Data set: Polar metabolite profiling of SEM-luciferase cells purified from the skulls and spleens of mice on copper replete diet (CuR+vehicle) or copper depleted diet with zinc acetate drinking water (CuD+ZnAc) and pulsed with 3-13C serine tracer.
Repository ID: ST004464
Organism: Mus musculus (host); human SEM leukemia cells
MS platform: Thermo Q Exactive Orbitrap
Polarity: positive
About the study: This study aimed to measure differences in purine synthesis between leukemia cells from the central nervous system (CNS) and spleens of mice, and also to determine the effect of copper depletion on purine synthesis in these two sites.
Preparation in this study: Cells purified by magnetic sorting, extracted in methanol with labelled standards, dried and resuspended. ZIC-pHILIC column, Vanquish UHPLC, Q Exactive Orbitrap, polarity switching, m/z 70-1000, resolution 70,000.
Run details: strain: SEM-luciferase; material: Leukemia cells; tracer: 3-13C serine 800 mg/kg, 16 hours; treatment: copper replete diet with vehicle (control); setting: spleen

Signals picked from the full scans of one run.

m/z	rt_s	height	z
305.086	662	1.9e6	1
186.999	662	1.7e6	-
404.003	663	1.3e7	1
268.096	663	2.3e6	-
74.096	664	6.2e6	-
104.107	671	6.2e7	-
238.033	677	1.7e6	1
746.065	680	4.5e6	1
175.143	684	2.4e6	1
203.148	687	1.6e7	1
613.125	692	1.9e7	1
710.044	692	3.2e6	-
709.901	692	2.7e6	-
710.188	692	2.3e6	-
709.758	693	1.9e6	1
484.946	697	4.5e7	1
501.972	697	3.4e7	1
506.925	697	5.0e6	1
263.079	697	1.9e6	1
249.065	699	2.4e6	1
444.006	702	1.3e7	1
266.959	714	7.7e6	1
361.023	714	2.2e6	1
365.030	714	1.9e6	1
828.225	714	1.9e6	1
828.058	714	1.7e6	3
215.014	714	1.7e6	-
483.962	716	2.4e7	1
340.987	717	2.1e6	1
606.050	721	2.1e6	1
322.979	722	2.6e6	1
464.052	733	8.2e6	1
306.081	734	6.5e6	1
328.061	736	2.2e6	1
189.159	739	1.0e7	1
369.230	739	1.9e6	1
118.086	754	1.5e7	-
523.964	760	2.2e7	1
545.946	760	1.9e6	1
116.070	761	3.6e6	-
133.097	761	2.5e6	-
161.128	782	1.9e6	1
665.094	815	1.0e7	1
367.115	815	8.7e6	1
74.096	815	5.9e6	-
322.063	816	7.5e7	1
344.042	816	2.8e7	1
304.054	816	7.1e6	1
246.175	816	5.4e6	-
360.016	816	4.1e6	1
276.062	816	2.7e6	1
194.044	816	2.1e6	1
286.046	816	1.8e6	1
136.061	817	2.5e6	-
468.153	820	2.4e6	1
147.112	825	4.3e7	1
130.086	825	1.3e7	1
155.126	827	3.6e6	-
188.175	830	2.4e6	1
175.118	858	1.1e8	1
74.096	858	5.5e6	-
185.126	864	1.8e7	-
189.134	884	2.1e6	1
74.096	888	5.4e6	-
74.096	921	6.4e6	-
74.096	930	6.6e6	-
74.096	940	5.5e6	-
338.327	948	1.8e6	-
74.096	952	6.4e6	-
74.096	975	6.4e6	-
74.096	986	5.7e6	-
74.096	1025	5.5e6	-
128.953	1026	2.1e6	-
